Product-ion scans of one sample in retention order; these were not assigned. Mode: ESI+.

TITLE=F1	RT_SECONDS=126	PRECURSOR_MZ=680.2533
| m/z | RA |
| :-: | :-: |
| 337.1023 | 507 |
| 338.1083 | 170 |
| 365.0942 | 35 |
| 365.1326 | 1000 |
| 365.2152 | 25 |
| 366.1364 | 182 |
| 367.1458 | 21 |
| 545.9890 | 22 |
END

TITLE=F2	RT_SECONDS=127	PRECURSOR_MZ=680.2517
| m/z | RA |
| :-: | :-: |
| 337.1019 | 578 |
| 338.1051 | 66 |
| 339.1119 | 28 |
| 365.1336 | 1000 |
| 366.1387 | 272 |
| 367.1351 | 47 |
| 604.7996 | 21 |
END

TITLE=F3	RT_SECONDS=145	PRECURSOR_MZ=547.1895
| m/z | RA |
| :-: | :-: |
| 149.0566 | 64 |
| 233.0777 | 65 |
| 292.0994 | 70 |
| 306.0722 | 56 |
| 318.8418 | 51 |
| 337.1052 | 1000 |
| 338.1078 | 234 |
| 339.1085 | 129 |
| 355.0276 | 71 |
| 358.9040 | 57 |
| 376.0481 | 56 |
| 417.0879 | 75 |
| 504.9962 | 56 |
| 507.7592 | 65 |
END

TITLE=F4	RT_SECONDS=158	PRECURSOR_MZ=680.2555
| m/z | RA |
| :-: | :-: |
| 337.1019 | 540 |
| 338.1063 | 111 |
| 365.1339 | 1000 |
| 366.1385 | 194 |
| 367.1405 | 23 |
END

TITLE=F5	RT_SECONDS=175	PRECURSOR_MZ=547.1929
| m/z | RA |
| :-: | :-: |
| 233.0746 | 122 |
| 250.9214 | 65 |
| 290.0655 | 52 |
| 302.8741 | 51 |
| 303.0304 | 46 |
| 318.8374 | 87 |
| 337.1024 | 1000 |
| 338.1045 | 234 |
| 339.9224 | 55 |
| 365.1347 | 64 |
| 374.0291 | 47 |
| 392.0414 | 51 |
| 402.0853 | 78 |
| 435.0852 | 52 |
| 438.7946 | 55 |
| 456.8199 | 52 |
| 464.3300 | 45 |
| 526.7409 | 50 |
END

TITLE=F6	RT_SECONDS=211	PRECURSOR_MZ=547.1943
| m/z | RA |
| :-: | :-: |
| 163.0706 | 99 |
| 233.0774 | 103 |
| 233.1121 | 110 |
| 234.0763 | 50 |
| 250.0598 | 55 |
| 337.1002 | 1000 |
| 338.1042 | 221 |
| 339.1085 | 108 |
| 343.0063 | 44 |
| 391.0498 | 66 |
| 403.9590 | 47 |
| 436.8234 | 52 |
| 448.1779 | 79 |
| 456.8790 | 56 |
| 470.8532 | 44 |
| 470.9024 | 47 |
| 495.2474 | 60 |
| 500.7137 | 49 |
END

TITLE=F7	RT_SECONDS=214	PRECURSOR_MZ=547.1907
| m/z | RA |
| :-: | :-: |
| 105.0294 | 89 |
| 233.0797 | 171 |
| 234.0777 | 51 |
| 235.0459 | 63 |
| 284.0067 | 54 |
| 288.9266 | 57 |
| 311.8946 | 63 |
| 321.2076 | 47 |
| 337.1033 | 1000 |
| 338.1036 | 258 |
| 358.7874 | 63 |
| 365.1372 | 49 |
| 375.0515 | 51 |
| 394.0622 | 66 |
| 400.0117 | 48 |
| 410.0612 | 47 |
| 449.0495 | 79 |
| 511.8448 | 64 |
END

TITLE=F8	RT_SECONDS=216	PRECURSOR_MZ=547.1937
| m/z | RA |
| :-: | :-: |
| 115.9559 | 50 |
| 139.0057 | 54 |
| 227.0515 | 53 |
| 233.0775 | 161 |
| 267.0582 | 87 |
| 285.0630 | 68 |
| 319.1998 | 75 |
| 337.1009 | 1000 |
| 338.1065 | 340 |
| 339.1063 | 72 |
| 351.9777 | 56 |
| 364.1172 | 67 |
| 378.9876 | 52 |
| 407.0624 | 80 |
| 447.7575 | 66 |
| 466.3344 | 58 |
| 489.0492 | 55 |
| 545.3564 | 60 |
END

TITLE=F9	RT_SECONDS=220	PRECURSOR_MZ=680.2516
| m/z | RA |
| :-: | :-: |
| 337.1022 | 426 |
| 338.1080 | 139 |
| 339.1099 | 24 |
| 365.1341 | 1000 |
| 366.1363 | 190 |
| 367.1359 | 31 |
END

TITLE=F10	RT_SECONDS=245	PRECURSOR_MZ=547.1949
| m/z | RA |
| :-: | :-: |
| 133.0794 | 45 |
| 209.9592 | 46 |
| 228.9694 | 46 |
| 233.0742 | 162 |
| 234.0769 | 55 |
| 307.1598 | 51 |
| 317.0630 | 49 |
| 337.0207 | 44 |
| 337.1025 | 1000 |
| 338.1061 | 177 |
| 338.8265 | 46 |
| 340.1151 | 57 |
| 365.8737 | 56 |
| 373.0724 | 53 |
| 375.0585 | 57 |
| 426.1660 | 49 |
| 468.9082 | 57 |
| 531.0144 | 46 |
END

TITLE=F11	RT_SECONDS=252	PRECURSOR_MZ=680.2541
| m/z | RA |
| :-: | :-: |
| 337.1030 | 510 |
| 338.1036 | 127 |
| 365.1346 | 1000 |
| 366.1389 | 211 |
| 367.1355 | 32 |
END

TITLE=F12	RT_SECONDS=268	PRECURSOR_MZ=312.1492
| m/z | RA |
| :-: | :-: |
| 105.0280 | 1000 |
| 149.0557 | 912 |
| 149.1268 | 69 |
| 157.0149 | 86 |
| 168.0351 | 104 |
| 176.9112 | 52 |
| 192.8760 | 53 |
| 202.0096 | 61 |
| 273.1245 | 55 |
| 292.9129 | 56 |
| 294.0455 | 73 |
END

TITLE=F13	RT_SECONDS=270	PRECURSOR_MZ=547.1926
| m/z | RA |
| :-: | :-: |
| 50.9926 | 49 |
| 142.9357 | 50 |
| 233.0771 | 258 |
| 234.0785 | 73 |
| 235.1250 | 115 |
| 337.0615 | 51 |
| 337.1040 | 1000 |
| 338.1107 | 397 |
| 350.9271 | 53 |
| 355.0969 | 53 |
| 365.1344 | 49 |
| 373.0554 | 45 |
| 420.7735 | 60 |
| 438.5239 | 54 |
| 462.7756 | 68 |
| 488.8622 | 49 |
| 501.2261 | 68 |
END

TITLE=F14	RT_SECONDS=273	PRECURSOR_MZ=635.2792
| m/z | RA |
| :-: | :-: |
| 164.9236 | 68 |
| 205.9251 | 79 |
| 263.1152 | 87 |
| 306.8513 | 62 |
| 321.1688 | 271 |
| 322.1593 | 71 |
| 337.1043 | 1000 |
| 337.2032 | 146 |
| 338.1108 | 115 |
| 352.1062 | 92 |
| 365.1254 | 175 |
| 366.1438 | 69 |
| 387.1453 | 89 |
| 403.0626 | 75 |
| 438.9713 | 75 |
| 444.9039 | 73 |
| 542.8051 | 64 |
| 629.4346 | 60 |
END

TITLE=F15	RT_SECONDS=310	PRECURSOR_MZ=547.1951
| m/z | RA |
| :-: | :-: |
| 82.9326 | 41 |
| 123.0738 | 42 |
| 138.0344 | 58 |
| 211.0560 | 42 |
| 234.0726 | 65 |
| 293.0557 | 53 |
| 314.3923 | 45 |
| 337.0473 | 76 |
| 337.1006 | 1000 |
| 337.1914 | 49 |
| 337.6679 | 44 |
| 338.1060 | 182 |
| 339.1091 | 106 |
| 365.1424 | 76 |
| 426.8113 | 41 |
| 455.0858 | 55 |
| 455.9127 | 51 |
| 476.2052 | 58 |
END

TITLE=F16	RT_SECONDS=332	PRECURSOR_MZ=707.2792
| m/z | RA |
| :-: | :-: |
| 105.0335 | 64 |
| 251.1219 | 41 |
| 289.0224 | 70 |
| 296.8712 | 39 |
| 337.0985 | 102 |
| 365.1347 | 1000 |
| 366.1475 | 122 |
| 367.1372 | 93 |
| 370.8273 | 47 |
| 393.2260 | 81 |
| 399.0723 | 38 |
| 436.9741 | 35 |
| 478.9032 | 52 |
| 520.9292 | 47 |
| 534.7156 | 42 |
| 597.7644 | 39 |
| 606.0245 | 39 |
| 625.9039 | 41 |
END

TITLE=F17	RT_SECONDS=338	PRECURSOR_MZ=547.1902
| m/z | RA |
| :-: | :-: |
| 233.0773 | 111 |
| 234.0762 | 37 |
| 250.9367 | 44 |
| 296.9700 | 32 |
| 307.0500 | 35 |
| 337.1036 | 1000 |
| 338.1152 | 182 |
| 360.2644 | 36 |
| 365.1441 | 52 |
| 423.0504 | 40 |
| 428.8291 | 37 |
| 435.0449 | 34 |
| 444.8552 | 34 |
| 453.1977 | 36 |
| 461.1226 | 39 |
| 462.1638 | 34 |
| 507.0999 | 36 |
| 544.0078 | 35 |
END

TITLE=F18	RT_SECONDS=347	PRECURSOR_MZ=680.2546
| m/z | RA |
| :-: | :-: |
| 337.1024 | 557 |
| 338.1063 | 142 |
| 365.1337 | 1000 |
| 366.1376 | 222 |
| 367.1378 | 57 |
END

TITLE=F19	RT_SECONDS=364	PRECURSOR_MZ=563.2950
| m/z | RA |
| :-: | :-: |
| 106.9425 | 52 |
| 177.1127 | 60 |
| 199.0392 | 44 |
| 225.1187 | 53 |
| 249.1765 | 189 |
| 252.1257 | 43 |
| 316.9401 | 60 |
| 331.1862 | 45 |
| 337.1034 | 1000 |
| 338.1065 | 246 |
| 365.1519 | 44 |
| 403.3882 | 40 |
| 407.0786 | 43 |
| 434.4785 | 40 |
| 436.8278 | 35 |
| 463.2297 | 37 |
| 490.8088 | 45 |
| 530.7371 | 47 |
END

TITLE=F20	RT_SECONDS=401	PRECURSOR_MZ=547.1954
| m/z | RA |
| :-: | :-: |
| 115.0705 | 49 |
| 164.9150 | 50 |
| 233.0772 | 135 |
| 235.1236 | 64 |
| 257.1439 | 55 |
| 275.2003 | 49 |
| 285.0452 | 66 |
| 292.1396 | 49 |
| 300.8385 | 53 |
| 337.1004 | 1000 |
| 338.1065 | 274 |
| 354.8622 | 48 |
| 371.1710 | 47 |
| 413.0404 | 79 |
| 419.8521 | 56 |
| 448.0843 | 42 |
| 468.8071 | 50 |
| 510.8205 | 44 |
END

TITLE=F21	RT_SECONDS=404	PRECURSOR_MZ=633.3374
| m/z | RA |
| :-: | :-: |
| 149.0606 | 61 |
| 226.9469 | 42 |
| 243.0912 | 46 |
| 254.1400 | 46 |
| 261.0796 | 56 |
| 285.1097 | 59 |
| 303.1577 | 46 |
| 317.2013 | 44 |
| 319.2234 | 1000 |
| 319.3066 | 45 |
| 320.2176 | 250 |
| 321.2285 | 75 |
| 324.8723 | 44 |
| 337.1018 | 270 |
| 338.1047 | 113 |
| 369.0290 | 42 |
| 443.7584 | 65 |
| 545.1345 | 44 |
END

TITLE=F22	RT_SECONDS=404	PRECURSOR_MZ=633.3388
| m/z | RA |
| :-: | :-: |
| 265.1800 | 40 |
| 284.8421 | 46 |
| 285.0551 | 42 |
| 317.2034 | 36 |
| 319.2200 | 1000 |
| 320.2231 | 159 |
| 321.2276 | 56 |
| 321.2575 | 36 |
| 337.1009 | 313 |
| 338.1071 | 87 |
| 355.0291 | 37 |
| 362.2518 | 40 |
| 365.1270 | 124 |
| 373.8654 | 47 |
| 390.7990 | 39 |
| 440.8446 | 37 |
| 447.0297 | 44 |
| 490.9166 | 37 |
END

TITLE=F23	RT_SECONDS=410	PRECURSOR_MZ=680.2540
| m/z | RA |
| :-: | :-: |
| 337.1026 | 492 |
| 338.1046 | 92 |
| 339.1095 | 26 |
| 365.1338 | 1000 |
| 366.1371 | 303 |
| 367.1412 | 27 |
END

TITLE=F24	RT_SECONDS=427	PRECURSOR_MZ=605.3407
| m/z | RA |
| :-: | :-: |
| 89.0523 | 25 |
| 164.9609 | 32 |
| 267.1158 | 25 |
| 291.2246 | 208 |
| 292.1274 | 24 |
| 292.2276 | 45 |
| 309.1649 | 23 |
| 336.1564 | 23 |
| 337.1024 | 1000 |
| 338.1067 | 199 |
| 339.1139 | 39 |
| 365.1321 | 110 |
| 366.1369 | 49 |
| 446.8378 | 22 |
| 536.0436 | 23 |
END

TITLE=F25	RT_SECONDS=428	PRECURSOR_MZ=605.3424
| m/z | RA |
| :-: | :-: |
| 291.2257 | 126 |
| 337.1028 | 1000 |
| 338.1067 | 162 |
| 339.1076 | 44 |
| 365.1301 | 21 |
END

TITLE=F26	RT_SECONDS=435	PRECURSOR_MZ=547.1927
| m/z | RA |
| :-: | :-: |
| 149.0518 | 45 |
| 160.9857 | 45 |
| 203.0884 | 61 |
| 232.9035 | 74 |
| 233.0763 | 261 |
| 253.9526 | 45 |
| 266.1456 | 72 |
| 287.9510 | 52 |
| 306.8525 | 63 |
| 314.8780 | 51 |
| 332.7721 | 47 |
| 335.0033 | 50 |
| 337.1007 | 1000 |
| 338.1148 | 108 |
| 343.0128 | 62 |
| 377.1362 | 52 |
| 461.2548 | 62 |
| 484.8951 | 51 |
END

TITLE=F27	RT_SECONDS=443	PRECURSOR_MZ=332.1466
| m/z | RA |
| :-: | :-: |
| 77.0326 | 24 |
| 105.0292 | 695 |
| 106.0322 | 102 |
| 109.0982 | 25 |
| 149.0558 | 1000 |
| 150.0608 | 76 |
| 173.0976 | 21 |
| 241.0335 | 21 |
END

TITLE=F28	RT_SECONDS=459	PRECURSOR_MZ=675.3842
| m/z | RA |
| :-: | :-: |
| 149.0588 | 31 |
| 337.1011 | 690 |
| 338.1013 | 26 |
| 361.2702 | 143 |
| 365.0863 | 28 |
| 365.1333 | 1000 |
| 366.1390 | 114 |
END

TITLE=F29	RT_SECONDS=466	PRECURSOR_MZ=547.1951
| m/z | RA |
| :-: | :-: |
| 149.0603 | 30 |
| 164.9162 | 41 |
| 233.0818 | 111 |
| 237.1071 | 42 |
| 321.0322 | 34 |
| 335.1276 | 49 |
| 337.1022 | 1000 |
| 337.1703 | 35 |
| 338.1039 | 179 |
| 342.7011 | 53 |
| 352.8311 | 29 |
| 358.8007 | 47 |
| 365.1333 | 50 |
| 403.8297 | 43 |
| 476.7946 | 35 |
| 506.7169 | 37 |
END

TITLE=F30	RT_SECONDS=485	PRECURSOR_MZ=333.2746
| m/z | RA |
| :-: | :-: |
| 105.0292 | 857 |
| 106.0323 | 40 |
| 149.0567 | 1000 |
| 150.0600 | 128 |
END

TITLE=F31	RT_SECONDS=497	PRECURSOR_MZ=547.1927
| m/z | RA |
| :-: | :-: |
| 90.9687 | 49 |
| 134.9963 | 76 |
| 164.9159 | 54 |
| 177.0605 | 52 |
| 230.9326 | 61 |
| 233.0730 | 153 |
| 256.9578 | 44 |
| 300.8322 | 82 |
| 305.2754 | 43 |
| 337.1032 | 1000 |
| 338.1070 | 233 |
| 355.7938 | 42 |
| 365.1347 | 49 |
| 406.9379 | 42 |
| 477.0521 | 44 |
| 545.3757 | 60 |
END

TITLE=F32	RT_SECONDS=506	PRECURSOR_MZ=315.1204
| m/z | RA |
| :-: | :-: |
| 77.0295 | 36 |
| 105.0286 | 1000 |
| 105.0797 | 33 |
| 106.0306 | 53 |
| 122.0677 | 25 |
| 124.0821 | 30 |
| 125.0596 | 34 |
| 149.0568 | 540 |
| 149.0864 | 41 |
| 150.0634 | 127 |
| 178.9943 | 22 |
| 209.1272 | 33 |
| 255.1128 | 31 |
END

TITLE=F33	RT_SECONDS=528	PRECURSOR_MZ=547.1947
| m/z | RA |
| :-: | :-: |
| 164.9152 | 169 |
| 217.0367 | 55 |
| 226.9550 | 64 |
| 233.0803 | 115 |
| 252.0213 | 50 |
| 287.1190 | 47 |
| 311.2031 | 61 |
| 337.1042 | 1000 |
| 338.1011 | 257 |
| 339.0955 | 53 |
| 358.8297 | 52 |
| 365.1292 | 49 |
| 383.2186 | 50 |
| 514.7495 | 47 |
END

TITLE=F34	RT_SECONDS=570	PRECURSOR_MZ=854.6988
| m/z | RA |
| :-: | :-: |
| 99.0403 | 67 |
| 131.0631 | 86 |
| 163.9989 | 86 |
| 184.0690 | 1000 |
| 185.0734 | 66 |
| 190.0444 | 77 |
| 224.8735 | 106 |
| 229.1956 | 66 |
| 249.0529 | 73 |
| 337.0994 | 101 |
| 365.1371 | 64 |
| 367.1445 | 93 |
| 388.8515 | 62 |
| 452.7752 | 79 |
| 469.9040 | 74 |
| 539.2876 | 104 |
| 667.5905 | 66 |
| 852.6678 | 82 |
END

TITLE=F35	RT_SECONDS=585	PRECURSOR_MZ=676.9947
| m/z | RA |
| :-: | :-: |
| 337.1023 | 463 |
| 338.1069 | 58 |
| 365.1340 | 1000 |
| 366.1375 | 143 |
END

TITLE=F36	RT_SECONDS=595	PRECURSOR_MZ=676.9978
| m/z | RA |
| :-: | :-: |
| 337.1022 | 483 |
| 338.1052 | 52 |
| 365.1339 | 1000 |
| 366.1382 | 138 |
END

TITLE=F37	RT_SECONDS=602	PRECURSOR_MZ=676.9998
| m/z | RA |
| :-: | :-: |
| 337.1033 | 484 |
| 338.1068 | 61 |
| 365.1346 | 1000 |
| 366.1391 | 144 |
END

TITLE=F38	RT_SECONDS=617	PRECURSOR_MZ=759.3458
| m/z | RA |
| :-: | :-: |
| 117.0872 | 103 |
| 158.9631 | 199 |
| 184.0667 | 152 |
| 184.0928 | 140 |
| 195.1260 | 94 |
| 216.9168 | 95 |
| 226.9492 | 191 |
| 337.1063 | 157 |
| 338.1201 | 85 |
| 343.1572 | 78 |
| 348.8799 | 86 |
| 352.9016 | 106 |
| 365.1306 | 163 |
| 417.3607 | 83 |
| 445.2298 | 1000 |
| 446.2270 | 458 |
| 507.9147 | 75 |
| 685.9500 | 88 |
END

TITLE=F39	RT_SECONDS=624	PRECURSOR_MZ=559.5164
| m/z | RA |
| :-: | :-: |
| 158.9613 | 119 |
| 164.9142 | 96 |
| 170.9621 | 71 |
| 177.1081 | 53 |
| 190.0158 | 92 |
| 216.1921 | 57 |
| 244.1006 | 64 |
| 254.0479 | 77 |
| 284.8082 | 60 |
| 295.0939 | 51 |
| 296.9058 | 60 |
| 301.1751 | 73 |
| 304.2754 | 51 |
| 317.8728 | 51 |
| 337.1014 | 195 |
| 339.1105 | 57 |
| 424.9665 | 56 |
| 559.5160 | 1000 |
END

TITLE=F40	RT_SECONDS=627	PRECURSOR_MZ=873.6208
| m/z | RA |
| :-: | :-: |
| 120.9860 | 106 |
| 188.0991 | 96 |
| 216.9210 | 93 |
| 226.9488 | 353 |
| 239.1141 | 95 |
| 249.1950 | 100 |
| 298.9740 | 124 |
| 334.6668 | 92 |
| 337.0999 | 358 |
| 342.6657 | 104 |
| 362.9212 | 111 |
| 513.4471 | 98 |
| 514.2205 | 95 |
| 559.5151 | 1000 |
| 560.5219 | 151 |
| 561.5256 | 133 |
| 654.4053 | 95 |
| 872.0967 | 125 |
END

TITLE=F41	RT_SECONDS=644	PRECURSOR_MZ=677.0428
| m/z | RA |
| :-: | :-: |
| 337.1021 | 448 |
| 338.1046 | 63 |
| 365.1344 | 1000 |
| 366.1383 | 143 |
END

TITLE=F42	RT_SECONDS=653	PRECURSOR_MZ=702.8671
| m/z | RA |
| :-: | :-: |
| 80.9444 | 32 |
| 158.9618 | 86 |
| 163.0717 | 100 |
| 184.8832 | 32 |
| 191.1375 | 29 |
| 200.9500 | 55 |
| 226.9524 | 139 |
| 233.0197 | 37 |
| 294.9324 | 41 |
| 315.9708 | 29 |
| 317.8759 | 31 |
| 337.1047 | 54 |
| 362.9196 | 64 |
| 363.1569 | 37 |
| 363.2606 | 31 |
| 365.1352 | 1000 |
| 366.1332 | 100 |
| 679.5038 | 35 |
END

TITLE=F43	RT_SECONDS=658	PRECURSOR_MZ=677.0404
| m/z | RA |
| :-: | :-: |
| 337.1019 | 456 |
| 338.1047 | 68 |
| 365.1334 | 1000 |
| 366.1357 | 155 |
END

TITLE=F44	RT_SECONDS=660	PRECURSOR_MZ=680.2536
| m/z | RA |
| :-: | :-: |
| 337.1030 | 476 |
| 338.1059 | 86 |
| 365.1338 | 1000 |
| 366.1371 | 194 |
| 367.1400 | 43 |
END

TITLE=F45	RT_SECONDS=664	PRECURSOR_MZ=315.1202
| m/z | RA |
| :-: | :-: |
| 105.0292 | 1000 |
| 106.0288 | 46 |
| 131.0535 | 56 |
| 149.0560 | 543 |
| 230.1411 | 42 |
| 254.1542 | 45 |
| 256.1141 | 105 |
END

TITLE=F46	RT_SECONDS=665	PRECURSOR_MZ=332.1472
| m/z | RA |
| :-: | :-: |
| 77.0311 | 24 |
| 91.0532 | 22 |
| 105.0288 | 873 |
| 106.0326 | 129 |
| 127.1029 | 28 |
| 128.9471 | 30 |
| 134.0647 | 28 |
| 149.0571 | 1000 |
| 150.0598 | 49 |
| 151.0600 | 50 |
| 151.1232 | 25 |
| 195.0979 | 21 |
| 217.1554 | 25 |
| 240.2645 | 37 |
END

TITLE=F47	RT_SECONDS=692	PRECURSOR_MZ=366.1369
| m/z | RA |
| :-: | :-: |
| 124.0797 | 313 |
| 162.9933 | 963 |
| 243.0902 | 399 |
| 284.2961 | 269 |
| 364.3062 | 239 |
| 366.1378 | 1000 |
END

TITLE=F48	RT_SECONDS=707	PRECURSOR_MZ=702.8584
| m/z | RA |
| :-: | :-: |
| 90.9720 | 77 |
| 106.9626 | 35 |
| 158.9647 | 51 |
| 163.0718 | 49 |
| 216.9224 | 36 |
| 226.9469 | 321 |
| 243.0979 | 41 |
| 294.9445 | 55 |
| 337.1033 | 84 |
| 354.8977 | 53 |
| 360.9832 | 35 |
| 362.9138 | 102 |
| 363.2272 | 53 |
| 365.1321 | 1000 |
| 366.1406 | 52 |
| 385.8642 | 43 |
| 590.0192 | 39 |
| 700.9911 | 43 |
END

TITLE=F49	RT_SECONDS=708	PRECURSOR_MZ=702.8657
| m/z | RA |
| :-: | :-: |
| 105.0300 | 42 |
| 163.0759 | 44 |
| 175.0385 | 53 |
| 177.1116 | 73 |
| 189.1635 | 42 |
| 222.8730 | 41 |
| 223.9406 | 44 |
| 226.9485 | 409 |
| 228.9549 | 38 |
| 320.0744 | 52 |
| 337.0952 | 158 |
| 360.2562 | 38 |
| 365.1325 | 1000 |
| 366.1303 | 50 |
| 430.9358 | 40 |
| 450.9399 | 39 |
| 481.1760 | 39 |
| 569.3679 | 56 |
END

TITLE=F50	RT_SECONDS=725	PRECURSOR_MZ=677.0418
| m/z | RA |
| :-: | :-: |
| 226.9474 | 21 |
| 243.0930 | 20 |
| 337.1025 | 458 |
| 338.1043 | 48 |
| 365.1337 | 1000 |
| 366.1375 | 119 |
END

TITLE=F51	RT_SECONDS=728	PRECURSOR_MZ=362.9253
| m/z | RA |
| :-: | :-: |
| 90.9719 | 72 |
| 105.0287 | 1000 |
| 105.0593 | 45 |
| 105.0811 | 38 |
| 106.0313 | 95 |
| 163.0724 | 193 |
| 163.1078 | 27 |
| 164.0786 | 75 |
| 164.1497 | 34 |
| 165.0768 | 33 |
| 171.9916 | 31 |
| 216.0897 | 29 |
| 238.1103 | 25 |
| 243.0990 | 35 |
| 307.2287 | 37 |
END

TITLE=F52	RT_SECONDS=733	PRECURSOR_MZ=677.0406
| m/z | RA |
| :-: | :-: |
| 226.9485 | 26 |
| 337.1022 | 446 |
| 338.1058 | 94 |
| 365.1339 | 1000 |
| 366.1380 | 140 |
END

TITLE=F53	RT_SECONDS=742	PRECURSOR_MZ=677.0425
| m/z | RA |
| :-: | :-: |
| 337.1015 | 407 |
| 338.1103 | 35 |
| 365.1345 | 1000 |
| 366.1392 | 137 |
END

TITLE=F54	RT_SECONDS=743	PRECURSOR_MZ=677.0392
| m/z | RA |
| :-: | :-: |
| 337.1017 | 418 |
| 338.1067 | 64 |
| 365.1339 | 1000 |
| 366.1356 | 166 |
END

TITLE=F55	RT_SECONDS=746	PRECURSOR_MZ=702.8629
| m/z | RA |
| :-: | :-: |
| 90.9702 | 79 |
| 105.0301 | 70 |
| 115.0715 | 72 |
| 153.1608 | 74 |
| 158.9594 | 120 |
| 163.0673 | 129 |
| 175.0976 | 69 |
| 188.8953 | 69 |
| 189.1246 | 85 |
| 226.9505 | 317 |
| 295.8995 | 125 |
| 309.3025 | 68 |
| 355.1990 | 66 |
| 365.1314 | 1000 |
| 396.3790 | 62 |
| 513.0029 | 69 |
| 531.1565 | 72 |
| 551.0548 | 67 |
END

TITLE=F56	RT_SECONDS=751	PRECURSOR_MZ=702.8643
| m/z | RA |
| :-: | :-: |
| 80.9448 | 58 |
| 95.1269 | 95 |
| 158.9560 | 73 |
| 163.0692 | 49 |
| 182.9252 | 42 |
| 221.1093 | 41 |
| 226.9501 | 446 |
| 259.2003 | 43 |
| 323.1390 | 43 |
| 324.2212 | 43 |
| 353.3055 | 50 |
| 362.9278 | 160 |
| 363.2568 | 83 |
| 365.1344 | 1000 |
| 378.9449 | 43 |
| 461.2845 | 41 |
| 498.9035 | 58 |
| 539.8465 | 49 |
END

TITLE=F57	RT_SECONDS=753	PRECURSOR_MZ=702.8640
| m/z | RA |
| :-: | :-: |
| 153.1232 | 47 |
| 158.9573 | 128 |
| 175.1298 | 52 |
| 226.9493 | 433 |
| 227.9514 | 84 |
| 247.8233 | 73 |
| 293.2037 | 46 |
| 294.9375 | 87 |
| 361.1391 | 47 |
| 362.9217 | 137 |
| 364.9355 | 46 |
| 365.1331 | 1000 |
| 366.1313 | 68 |
| 368.9933 | 60 |
| 438.2850 | 91 |
| 497.0909 | 51 |
| 498.9030 | 59 |
| 501.1007 | 47 |
END

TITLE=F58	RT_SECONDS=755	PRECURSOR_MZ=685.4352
| m/z | RA |
| :-: | :-: |
| 132.9823 | 83 |
| 158.9624 | 76 |
| 205.1004 | 89 |
| 216.9248 | 74 |
| 218.9077 | 102 |
| 227.0240 | 76 |
| 232.9079 | 78 |
| 337.1009 | 131 |
| 338.1091 | 135 |
| 339.1014 | 75 |
| 365.1290 | 160 |
| 366.1346 | 188 |
| 445.2369 | 83 |
| 553.3280 | 91 |
| 608.4095 | 89 |
| 609.3958 | 104 |
| 683.4299 | 122 |
| 685.4380 | 1000 |
END

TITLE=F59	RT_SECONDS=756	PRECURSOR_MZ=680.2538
| m/z | RA |
| :-: | :-: |
| 226.9498 | 21 |
| 337.1030 | 468 |
| 338.1058 | 120 |
| 365.1340 | 1000 |
| 366.1389 | 230 |
| 367.1363 | 26 |
END

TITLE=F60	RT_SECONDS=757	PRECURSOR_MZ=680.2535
| m/z | RA |
| :-: | :-: |
| 337.1030 | 395 |
| 338.1042 | 85 |
| 365.1339 | 1000 |
| 366.1375 | 227 |
| 367.1373 | 29 |
END

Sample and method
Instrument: maXis
Run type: blank
Study: Letrozole Treated Mice Fecal Metabolome
